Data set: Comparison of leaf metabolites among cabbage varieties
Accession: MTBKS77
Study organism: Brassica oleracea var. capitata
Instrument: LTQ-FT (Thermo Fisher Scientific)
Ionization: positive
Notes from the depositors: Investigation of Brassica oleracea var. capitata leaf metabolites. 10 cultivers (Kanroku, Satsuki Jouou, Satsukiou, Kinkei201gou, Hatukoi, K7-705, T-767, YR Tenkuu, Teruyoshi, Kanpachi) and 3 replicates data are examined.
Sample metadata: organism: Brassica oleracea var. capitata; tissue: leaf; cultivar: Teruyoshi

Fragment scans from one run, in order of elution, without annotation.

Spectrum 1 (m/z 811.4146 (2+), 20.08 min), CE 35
665.8868,8
666.5802,10
680.1242,47
680.9779,9
722.4016,5
723.0991,11
728.5411,4
736.6260,100
737.4839,23
787.7961,7
788.6386,17
793.1350,6
794.1296,4
801.7580,6
994.4622,4
1065.5630,6
1066.5453,5
1164.5623,16
1165.5778,14
1166.6199,4
1221.5885,5
1222.5928,5

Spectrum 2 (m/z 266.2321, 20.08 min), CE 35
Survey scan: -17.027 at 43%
109.0388,1
138.0709,3
166.1654,8
167.0739,5
174.0613,9
174.9774,3
202.0478,59
203.1012,5
206.0167,2
207.1883,2
220.0694,3
223.0314,2
225.0968,2
230.1781,2
237.9541,100
239.0936,3
248.1622,7
249.0242,16
250.0340,11
251.0446,32
252.0836,2
257.0063,3

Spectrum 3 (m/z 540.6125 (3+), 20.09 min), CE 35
197.1167,12
312.9923,7
336.3452,19
378.4590,9
440.0771,8
443.1774,36
447.7474,42
450.9432,7
475.0166,29
495.0960,22
509.0947,6
512.5475,37
522.1849,30
582.6575,45
736.2824,100
870.2762,11

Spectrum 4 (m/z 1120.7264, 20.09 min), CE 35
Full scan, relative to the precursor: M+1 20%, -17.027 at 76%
532.1712,5
643.8774,4
756.0307,7
766.2056,10
777.8628,13
778.9750,6
869.7538,5
878.2950,10
889.8016,4
920.5497,5
958.7734,13
964.2263,39
982.4331,7
983.9863,15
989.9221,100
994.4673,7
1007.5425,4
1014.2008,36
1059.6697,6
1062.6499,12
1093.7588,18
1102.8173,9

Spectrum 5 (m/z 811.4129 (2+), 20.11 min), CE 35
666.1309,14
679.7645,27
680.5932,49
722.6905,17
728.0961,9
736.3292,46
737.0198,100
737.9992,6
788.2219,24
788.9957,5
793.3494,9
794.1929,6
801.7770,6
994.4864,4
995.4753,4
1065.4851,7
1066.5282,7
1164.5093,15
1165.5525,18
1166.6427,5
1221.5139,7
1222.5680,8

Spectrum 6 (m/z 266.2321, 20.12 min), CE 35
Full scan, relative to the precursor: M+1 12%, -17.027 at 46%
86.0972,1
137.9578,2
161.0169,1
166.0399,7
167.0602,5
169.8184,1
174.0452,5
186.1656,1
202.0516,45
203.1765,2
222.9695,3
224.0897,2
225.0648,2
235.2447,2
237.9406,100
239.1057,4
248.1957,7
249.0048,15
250.2737,12
250.9306,25
253.1880,2

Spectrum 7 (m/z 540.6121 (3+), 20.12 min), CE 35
329.5402,10
368.2861,8
399.3179,9
411.0159,6
424.6083,10
440.4279,17
458.6094,6
463.3237,6
482.9409,10
484.9301,7
491.7847,6
497.8271,29
509.7171,13
511.7786,7
519.8648,8
525.8596,31
530.3441,14
601.5662,14
736.2354,29
736.9410,100
739.2421,6
920.1897,6

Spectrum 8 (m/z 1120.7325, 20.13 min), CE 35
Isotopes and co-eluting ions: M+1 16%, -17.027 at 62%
672.4799,13
677.9878,20
766.1024,17
777.9592,14
857.9409,2
889.9836,8
892.5315,9
932.0793,9
948.5731,13
958.4731,6
989.9929,100
1004.0388,10
1010.2533,21
1034.3521,8
1077.8035,17

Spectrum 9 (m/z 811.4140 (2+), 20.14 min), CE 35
666.1894,12
666.9893,3
680.1542,51
680.9740,13
722.7370,17
728.0920,9
736.2576,35
736.9689,100
788.1718,18
789.0960,6
793.2772,7
793.9317,4
801.8540,6
994.4607,4
995.3635,4
1065.4393,6
1066.4601,7
1164.5148,15
1165.5425,16
1166.5359,6
1221.4302,4
1222.5549,5

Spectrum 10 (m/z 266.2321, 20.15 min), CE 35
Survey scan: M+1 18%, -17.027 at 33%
145.1761,5
155.1653,1
159.8694,2
166.1452,19
167.0226,8
174.0746,5
174.8957,3
201.9980,63
202.9467,3
211.9488,1
221.0352,2
223.0005,5
223.8901,1
230.1813,2
238.0283,100
239.1044,3
243.2186,1
248.1072,7
249.1841,4
250.3170,9
251.1155,26
256.8546,2

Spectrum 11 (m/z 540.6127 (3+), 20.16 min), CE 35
209.2712,9
321.2382,4
344.2190,6
371.7120,10
378.3246,5
419.3126,15
462.7057,4
465.2634,7
476.2955,21
478.2538,6
480.3450,11
481.9011,14
483.0965,6
489.2899,15
491.3365,27
502.5632,6
508.3873,10
509.9369,11
522.9580,18
680.4294,6
736.9127,100
940.1232,4

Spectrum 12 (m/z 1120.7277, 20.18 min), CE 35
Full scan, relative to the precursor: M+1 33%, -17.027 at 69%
465.5686,5
539.5339,3
639.4924,3
645.9426,7
778.5719,13
782.6945,2
863.5656,10
877.9297,24
879.4321,16
889.9683,9
932.5417,10
948.7743,7
969.9414,16
990.0118,100
994.5560,10
1007.7321,13
1010.3279,6
1038.4714,6
1102.7708,4

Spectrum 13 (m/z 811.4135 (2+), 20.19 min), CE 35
538.2729,3
666.2538,14
680.1747,55
681.0233,13
722.7952,13
723.5303,4
727.9678,9
736.7184,100
737.5150,31
788.2858,18
788.9639,6
793.7198,8
801.9004,3
995.4153,4
1065.7501,5
1066.5352,5
1164.5719,9
1165.5349,14
1166.6172,5
1221.5769,3
1222.5502,8
1223.5833,3

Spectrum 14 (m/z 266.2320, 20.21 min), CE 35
138.1815,2
147.0519,3
166.0132,7
167.1378,4
174.0972,5
175.1276,1
195.0230,4
202.1143,43
203.2198,4
206.2540,2
209.8891,2
220.1090,2
221.0324,2
222.9927,6
224.8492,2
238.0531,100
239.0254,5
248.1813,6
249.0545,59
250.2058,15
251.0597,21

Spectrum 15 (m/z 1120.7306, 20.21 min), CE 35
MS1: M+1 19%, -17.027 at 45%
343.2196,7
395.0475,5
611.4448,10
738.6575,4
744.3179,7
758.2452,17
777.9622,15
858.0719,14
878.0538,25
878.9442,9
879.6349,6
890.0055,10
930.7690,8
990.0526,100
994.4631,3
1010.5032,11
1023.5607,10
1035.9590,7
1055.7998,9
1056.8351,7
1093.5734,9
1095.6794,7

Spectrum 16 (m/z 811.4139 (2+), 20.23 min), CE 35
666.1333,13
680.2162,50
681.0624,10
722.6903,10
723.4899,4
728.2056,6
736.6429,100
737.4951,26
788.2265,19
789.0807,5
793.5757,11
802.0989,3
994.3333,4
995.4402,3
1065.4409,6
1066.4830,7
1164.5269,12
1165.5376,15
1166.5566,6
1221.6775,4
1222.6598,5
1223.5697,3

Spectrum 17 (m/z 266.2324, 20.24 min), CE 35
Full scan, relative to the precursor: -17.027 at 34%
138.1720,3
144.0848,3
145.9503,1
166.0941,10
167.1086,4
174.1005,7
174.9986,2
192.2063,1
202.0271,44
203.0541,2
220.1231,1
221.0021,1
225.0677,3
229.9874,1
234.0321,1
237.9280,100
238.9288,4
248.0369,12
249.1016,15
249.9975,12
251.0457,31

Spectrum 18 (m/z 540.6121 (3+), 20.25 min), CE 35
288.6183,5
349.2973,4
394.0743,20
424.0152,8
432.4095,4
438.7940,8
443.5916,6
444.3049,12
447.2588,10
478.2659,8
480.4846,15
481.7220,8
491.2958,27
505.1389,12
512.3724,4
522.2820,27
523.2285,23
665.9797,24
736.3216,100
737.3453,6
918.4479,6
1164.8362,14

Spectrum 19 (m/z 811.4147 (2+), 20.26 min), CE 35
308.1928,3
666.1822,13
667.0099,5
680.1658,45
681.0583,15
722.9832,15
728.0964,5
736.6667,100
737.3683,33
788.2073,18
788.8690,7
793.6343,10
801.8401,4
995.4864,4
1065.5483,6
1066.4790,8
1067.5737,3
1164.5029,13
1165.5199,17
1166.5332,6
1221.5254,4
1222.5903,10

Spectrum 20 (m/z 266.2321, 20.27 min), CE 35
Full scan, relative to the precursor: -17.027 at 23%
138.1528,2
144.9673,3
149.1813,1
166.0189,12
167.1441,2
174.1109,12
188.9951,2
192.1247,1
202.0074,50
202.8820,3
210.1597,2
219.9224,4
223.0351,5
230.8928,1
237.9814,100
238.9645,4
249.2153,19
250.1085,15
251.0771,34
252.1395,1
257.2651,2

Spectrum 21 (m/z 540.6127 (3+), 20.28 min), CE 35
294.2009,24
313.2051,49
357.3652,46
361.2783,18
378.2614,43
407.1895,27
425.2306,12
445.1504,22
454.1179,19
462.5264,11
472.2678,19
478.3719,30
497.8381,17
507.1084,24
507.9987,38
522.2215,48
523.3018,30
524.9335,50
531.6705,27
635.6712,41
736.4716,100
869.7629,11

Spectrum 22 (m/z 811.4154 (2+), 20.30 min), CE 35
666.1348,14
666.8974,6
679.9726,24
680.5781,42
681.4416,4
722.7437,11
723.5657,7
727.9942,9
736.7595,100
737.4475,29
788.2405,15
788.9381,10
793.2209,4
793.9358,8
801.8660,5
1065.4667,4
1066.4983,7
1164.4989,11
1165.4829,16
1166.5259,6
1221.5674,5
1222.6536,7

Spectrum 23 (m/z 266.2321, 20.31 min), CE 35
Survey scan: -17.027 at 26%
138.1441,2
166.1685,7
167.2075,5
195.0507,4
202.0480,55
203.0158,4
207.2341,1
209.0076,1
221.1467,2
221.9762,2
222.9841,2
225.0683,3
237.9992,100
239.0637,2
243.0571,1
246.9572,1
248.2155,12
249.1132,24
250.0219,8
251.0195,44
253.1550,2

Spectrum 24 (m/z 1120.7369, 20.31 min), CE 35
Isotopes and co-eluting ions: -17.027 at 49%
553.7826,6
623.9435,9
666.0555,12
777.1011,8
778.0677,26
779.1170,6
790.1690,57
879.5541,20
887.9602,16
890.0369,42
941.7235,12
964.6531,14
989.5027,45
990.2007,100
994.9592,26
1001.6970,10
1007.5236,44
1010.6912,21
1076.3523,8
1078.1021,26
1088.1285,30
1093.6566,25

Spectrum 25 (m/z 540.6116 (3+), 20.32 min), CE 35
213.1120,56
233.8229,76
351.1379,45
369.9490,74
375.3060,59
378.3175,37
379.3243,45
419.9222,83
441.4708,30
452.0338,36
469.0806,70
472.4058,52
486.4411,46
496.9992,32
504.2778,63
522.3089,100
523.2764,60
679.9372,99
736.4500,92
801.5058,35
829.5667,30
865.1938,52

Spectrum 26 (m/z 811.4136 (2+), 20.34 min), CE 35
666.0576,11
679.8836,25
680.5468,30
722.4062,5
723.1124,7
727.6226,3
736.5987,100
737.4409,17
787.8514,10
788.4708,12
793.2151,7
794.2224,5
801.7322,5
994.4089,4
995.3707,3
1065.4885,8
1066.4952,5
1164.5612,15
1165.6360,10
1166.6176,3
1221.5760,6
1222.5513,5

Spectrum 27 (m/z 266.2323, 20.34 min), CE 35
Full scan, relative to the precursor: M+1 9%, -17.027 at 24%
88.0546,2
119.0585,1
147.1081,10
154.1226,1
166.1067,9
167.1463,5
170.1655,2
174.0387,11
175.1417,4
188.1297,1
188.9267,2
202.1311,68
202.9997,1
219.8702,3
221.0445,3
223.1088,6
225.0676,3
237.9552,100
249.0947,15
250.2977,16
251.0837,36
252.0258,2

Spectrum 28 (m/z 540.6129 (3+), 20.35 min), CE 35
229.6743,13
274.6158,13
310.3508,29
367.2858,27
377.4659,24
378.1577,19
387.2224,11
391.9730,25
411.0815,21
419.3278,25
420.2963,27
428.0374,12
456.1763,23
475.6111,27
478.1121,28
504.3977,23
522.0344,84
523.4124,17
574.1688,19
582.3512,19
736.2331,100
950.3218,11

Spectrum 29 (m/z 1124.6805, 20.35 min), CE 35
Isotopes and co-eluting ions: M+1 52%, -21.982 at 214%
863.5300,2
864.6189,2
898.6603,2
899.6149,2
949.6338,1
967.1686,1
994.5156,6
995.6300,7
1037.6498,3
1038.6884,4
1061.7212,1
1062.6821,2
1065.6315,83
1066.6135,100
1067.5646,1
1095.5818,3
1096.5884,4
1105.6738,17
1106.7075,25

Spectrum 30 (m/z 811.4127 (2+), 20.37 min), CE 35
666.1079,20
679.8235,35
680.5001,45
722.6912,17
723.5251,6
727.8247,6
736.3741,77
737.0517,100
780.2170,4
787.7829,12
788.5726,19
793.2560,10
794.0383,8
801.6345,4
994.4185,3
1065.4988,8
1066.4780,7
1164.5984,21
1165.5474,16
1166.5516,6
1221.5953,8
1222.6772,7

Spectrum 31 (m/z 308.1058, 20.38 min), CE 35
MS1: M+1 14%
130.0676,100
175.0934,2
179.0092,2
191.1910,4
202.0211,6
208.0866,1
209.1629,2
244.0683,16
245.0544,2
265.9446,9
280.0257,21

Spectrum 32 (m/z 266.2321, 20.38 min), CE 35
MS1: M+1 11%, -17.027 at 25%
88.0472,3
133.1098,1
137.8177,1
166.0753,12
167.0441,8
168.1254,3
174.1711,3
174.9203,3
202.0583,54
202.9700,4
206.8598,2
213.0139,1
221.0290,2
221.9377,3
223.1140,5
225.0807,3
238.0339,100
239.1009,4
249.0381,54
249.9899,13
250.9882,38
252.9832,1

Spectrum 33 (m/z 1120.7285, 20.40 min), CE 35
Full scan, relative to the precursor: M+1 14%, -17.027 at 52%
524.1091,18
634.2919,24
644.0381,8
654.7232,34
678.1159,9
755.5526,8
764.9272,22
777.6824,33
778.3850,13
848.3892,20
863.4177,10
878.0518,69
879.3002,12
890.0852,47
892.6597,13
967.5847,15
969.8123,12
989.6655,59
990.2993,100
1007.7898,21
1028.0007,8
1093.5504,52

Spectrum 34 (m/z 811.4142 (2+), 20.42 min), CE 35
666.2267,14
667.0233,3
680.0994,45
680.8752,14
681.5652,3
722.1966,5
722.9781,11
728.0587,8
736.6644,100
737.5142,34
788.2098,18
788.9592,6
793.1311,5
794.0257,7
801.7880,5
1065.4082,8
1066.4731,6
1164.5149,11
1165.5815,15
1166.6335,4
1221.6266,5
1222.6180,7

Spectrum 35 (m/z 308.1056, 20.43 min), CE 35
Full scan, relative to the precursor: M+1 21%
130.1042,100
175.1242,2
179.0940,2
191.1364,3
202.0613,5
208.1501,1
209.1653,2
244.0466,14
245.1190,2
265.9578,7
280.0032,16

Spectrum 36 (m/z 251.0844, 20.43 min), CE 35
130.0826,100
210.0412,1
233.1204,2
234.9330,1

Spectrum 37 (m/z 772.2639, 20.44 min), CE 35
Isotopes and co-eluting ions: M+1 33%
295.2004,27
368.9552,7
384.4216,27
510.3462,21
558.0551,7
559.3101,93
592.1393,30
608.7243,7
632.8901,53
639.4699,12
642.9433,12
692.3952,18
709.0611,33
727.3247,9
736.3882,36
738.4901,28
741.5113,28
747.0054,100
753.3674,33
754.5616,88
755.2266,20
756.9606,47

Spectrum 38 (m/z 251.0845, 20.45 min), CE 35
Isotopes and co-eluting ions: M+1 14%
130.1042,100

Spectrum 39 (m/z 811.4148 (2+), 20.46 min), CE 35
665.7762,3
666.5744,14
680.1346,50
680.8812,17
722.4340,5
723.0956,11
727.6901,3
728.5136,4
736.7333,100
737.4743,29
788.5498,24
793.3047,5
794.0709,7
802.2103,3
994.5119,5
1065.5115,4
1066.5413,9
1164.4954,11
1165.6146,19
1166.6158,5
1221.9114,5
1222.6387,9

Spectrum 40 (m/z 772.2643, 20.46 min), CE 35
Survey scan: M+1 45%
267.3026,29
293.8816,45
296.2621,36
303.1301,10
403.2175,8
448.1865,68
503.7085,16
508.7114,47
558.9703,9
592.3632,19
610.1993,57
611.1591,48
614.2704,53
631.1359,28
655.7531,25
657.6697,45
675.3194,36
694.4359,10
721.1816,32
728.5993,27
740.0865,35
754.2399,100

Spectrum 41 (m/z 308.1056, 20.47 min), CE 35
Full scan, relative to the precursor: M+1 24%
130.1014,100
175.0065,6
179.1649,2
180.1699,2
191.0920,4
202.0390,18
208.0743,5
209.1173,6
216.1324,2
223.0317,1
237.9595,2
244.0677,59
245.1072,7
265.9294,23
267.0758,2
279.9796,63

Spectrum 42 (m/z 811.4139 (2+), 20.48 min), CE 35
308.2440,3
665.8165,5
666.5430,11
679.8107,16
680.4448,48
722.8051,13
723.4313,4
728.2019,7
736.7076,100
737.5894,33
788.3846,23
793.5335,11
794.3830,3
801.8539,4
995.4317,4
1065.4946,5
1066.5012,7
1164.5562,12
1165.5242,14
1166.6017,5
1221.5488,7
1222.5526,8

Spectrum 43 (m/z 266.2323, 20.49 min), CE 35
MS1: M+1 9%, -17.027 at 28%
145.1209,1
165.9833,5
167.1152,3
174.0714,2
202.0142,24
221.1880,2
225.0313,2
230.1756,1
231.0762,1
234.2282,2
238.0517,37
249.0726,100
250.0938,3
250.9705,17
253.2372,1

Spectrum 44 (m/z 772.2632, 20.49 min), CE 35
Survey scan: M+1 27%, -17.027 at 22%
283.1972,95
320.2270,46
369.1686,46
388.1783,16
438.4855,27
439.9865,25
449.4290,27
510.0807,47
531.0443,17
591.9451,67
610.2420,24
613.0286,27
652.9178,24
657.8325,31
692.0451,100
713.2856,16
730.6365,7
746.4067,51
753.1985,79
754.7982,9

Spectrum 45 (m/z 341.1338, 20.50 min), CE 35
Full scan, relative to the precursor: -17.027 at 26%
145.1418,7
161.0280,2
162.1834,14
189.1342,4
195.1897,2
205.9689,3
211.2496,3
241.9601,5
243.1301,6
263.0475,10
281.2434,11
282.2723,11
283.2644,5
284.2653,6
298.9871,18
300.1147,6
305.1330,8
309.2274,18
323.1967,100
324.3808,8
325.1711,32
326.2157,4

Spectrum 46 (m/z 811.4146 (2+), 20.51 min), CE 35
665.7746,6
666.5666,7
680.1382,52
681.0579,13
722.5236,7
723.1946,10
728.1078,5
736.6755,100
737.4020,22
738.0848,3
788.1980,15
788.8918,6
793.6359,9
801.6954,3
995.5731,3
1065.4259,6
1066.4734,6
1164.6226,11
1165.6014,13
1166.5974,4
1221.5190,6
1222.5615,6

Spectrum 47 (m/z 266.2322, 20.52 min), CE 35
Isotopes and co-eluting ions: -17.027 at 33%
118.9891,2
165.9971,8
173.9536,8
182.2352,3
192.1567,1
201.9885,59
202.9434,4
221.0498,1
222.2753,2
223.0094,5
225.0973,1
230.0602,1
231.0480,1
234.0151,2
238.0426,100
239.1590,8
249.2446,53
250.0643,7
251.0400,41

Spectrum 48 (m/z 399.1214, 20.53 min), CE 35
130.1273,19
144.1796,18
159.9983,6
201.0863,3
205.0844,12
206.1778,3
219.0499,6
237.0647,100
251.2594,4
254.1695,2
261.0768,5
284.1729,6
320.3198,3
325.2983,3
331.2971,6
336.3770,3
357.0542,2
365.2406,4
366.3963,3
367.2786,5
381.2846,7
382.9411,10

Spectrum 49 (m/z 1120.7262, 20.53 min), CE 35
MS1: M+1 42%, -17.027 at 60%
442.6767,13
465.4628,15
643.0774,26
651.4894,5
677.9588,22
775.0707,17
778.9249,41
790.2634,47
889.7717,24
911.9517,26
961.3969,74
969.8229,16
989.7855,100
990.4082,37
991.0919,21
1007.4696,49
1010.9352,16
1035.7505,8
1060.0537,19
1082.2299,79
1088.7937,14
1093.8856,22

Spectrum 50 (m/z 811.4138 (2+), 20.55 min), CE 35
666.0582,12
680.0959,54
681.0016,9
722.6711,12
723.4904,3
727.6263,5
736.6242,100
737.4575,22
788.1257,17
788.9311,5
793.0255,3
793.7894,8
801.4416,3
802.0475,4
994.3538,4
1065.4705,5
1066.5513,4
1164.5862,18
1165.5533,13
1166.6418,4
1221.5591,5
1222.5950,6

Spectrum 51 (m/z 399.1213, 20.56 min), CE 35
135.0397,3
147.0285,8
189.0485,3
205.1396,8
206.0749,4
237.0517,100
238.9749,3
248.2388,3
257.0731,4
267.2339,6
307.1570,5
324.9827,6
344.4254,9
353.2081,8
366.1095,9
366.9411,4
371.3417,5
381.1687,19
382.3719,8
383.2189,9
384.2323,3
390.1384,6

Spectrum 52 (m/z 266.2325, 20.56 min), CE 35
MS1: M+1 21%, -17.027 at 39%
138.1564,1
166.0652,8
167.0186,4
174.1036,10
175.0613,2
188.1117,2
202.0342,58
202.8910,5
220.8943,1
222.1153,1
223.0549,6
225.2349,4
225.9250,1
230.1407,3
231.0068,3
234.1817,2
237.9677,100
238.9433,4
242.8265,2
248.2398,10
249.1946,27
251.1207,40

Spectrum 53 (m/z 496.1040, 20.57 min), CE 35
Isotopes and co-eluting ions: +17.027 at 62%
176.9391,4
215.2224,5
283.2428,3
298.7823,3
308.0471,10
323.2277,13
331.1092,12
345.1397,3
349.9545,2
367.0117,9
372.9634,5
374.9363,23
408.7637,6
414.7772,16
417.1179,12
423.0377,17
431.8468,10
450.9964,9
451.7879,7
454.9494,4
478.2793,20
479.1729,100

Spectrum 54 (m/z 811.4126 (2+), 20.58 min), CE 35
665.7859,6
666.6003,10
680.1230,53
681.0012,11
722.7291,15
727.6972,4
728.4678,3
736.6640,100
737.4295,20
788.1856,16
788.9562,5
793.3194,8
794.0132,4
802.1926,4
994.4678,3
1065.4646,7
1066.4707,6
1164.5648,14
1165.5905,13
1166.5742,5
1221.5383,5
1222.5770,6

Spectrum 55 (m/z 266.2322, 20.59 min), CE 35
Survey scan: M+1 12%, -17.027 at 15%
138.1396,4
166.0741,12
167.2036,3
173.9524,8
188.0896,3
192.1962,1
195.2216,2
201.9798,61
203.0447,3
207.0403,2
220.0863,3
222.2484,3
222.9033,7
225.0753,3
234.2066,1
238.0107,100
239.0614,6
247.9809,6
249.1608,11
250.2765,22
251.0486,32
252.0420,2

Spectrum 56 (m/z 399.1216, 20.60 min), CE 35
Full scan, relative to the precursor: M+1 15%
130.1104,32
132.0002,5
144.0793,11
147.1616,9
177.0515,6
189.2295,2
196.0793,3
205.0723,8
226.0226,3
236.9863,100
239.0430,3
255.2230,4
303.1621,2
307.2697,4
322.9280,4
325.3230,2
353.3862,5
365.9428,4
369.3103,2
381.4216,13
382.9832,16
389.9242,4

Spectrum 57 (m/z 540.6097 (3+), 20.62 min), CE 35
219.6785,7
227.2096,38
259.7102,13
284.2267,26
376.3345,10
378.2587,30
394.9664,10
398.2399,22
404.7682,9
440.9980,25
454.2999,25
482.6347,18
483.7064,45
493.9306,17
495.8610,12
496.6124,21
497.9703,76
510.1142,33
513.2288,8
522.4194,46
625.7336,12
736.2288,100

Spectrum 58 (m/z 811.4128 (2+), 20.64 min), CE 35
456.2145,3
666.1579,12
680.2007,47
680.9902,6
722.7569,14
723.4840,3
728.0225,6
736.6647,100
737.4612,25
788.1541,18
788.9235,6
793.2081,6
794.0113,7
802.0051,3
994.4167,3
1065.4744,6
1066.4990,5
1164.5070,14
1165.5127,14
1166.5144,5
1221.5353,5
1222.5690,5

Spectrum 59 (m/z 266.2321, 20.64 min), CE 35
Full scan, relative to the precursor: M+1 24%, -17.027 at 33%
136.9920,2
138.0361,4
166.1519,6
167.0953,12
173.9738,4
174.9853,2
192.1578,2
200.0142,2
202.0478,67
203.1850,2
206.2369,1
220.1615,2
221.1507,2
222.2056,1
223.0338,2
235.9559,2
238.0493,100
239.0792,2
248.1875,21
249.0566,14
250.1659,12
251.0746,37

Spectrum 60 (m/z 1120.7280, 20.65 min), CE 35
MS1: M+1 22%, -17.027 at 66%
516.5211,7
732.0840,19
765.5452,16
776.1507,6
777.9094,12
781.4724,10
783.6195,7
801.6699,12
857.9244,35
864.7946,15
889.9866,52
898.8365,18
948.8380,24
964.6233,8
989.9446,100
994.9304,29
1007.4412,28
1010.6431,62
1062.9193,21
1077.4376,10
1090.3397,7
1093.7368,30

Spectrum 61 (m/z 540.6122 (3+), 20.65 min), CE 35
219.2147,12
320.1154,3
379.2634,4
396.7303,5
405.1514,4
420.6796,3
425.9705,3
440.3427,3
443.4901,3
466.2228,12
476.4310,6
482.1470,3
489.3588,3
491.5425,38
492.9534,4
510.7032,4
522.2990,9
665.5876,7
680.4930,3
707.3398,5
736.4532,100
872.7258,5

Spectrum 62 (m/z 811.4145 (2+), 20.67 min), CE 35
665.8802,9
666.5359,12
680.1092,79
680.9818,11
722.5605,21
723.4254,4
727.6302,4
736.3275,86
737.0203,100
788.1006,27
788.9602,7
793.1708,10
794.0225,8
801.6924,9
994.3685,5
1065.5244,12
1066.5273,6
1164.5984,23
1165.5981,16
1166.5662,5
1221.6167,12
1222.5883,7

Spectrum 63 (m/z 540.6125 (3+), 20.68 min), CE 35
189.1379,26
219.1836,100
236.8624,12
354.1359,5
366.4008,5
401.1600,9
407.4130,6
427.3927,13
443.3177,15
471.8407,15
473.8740,4
478.8218,5
482.8951,8
495.1279,8
522.9472,36
525.3218,4
527.8839,17
554.3478,10
556.4882,8
567.3723,5
696.6758,11
736.3731,17
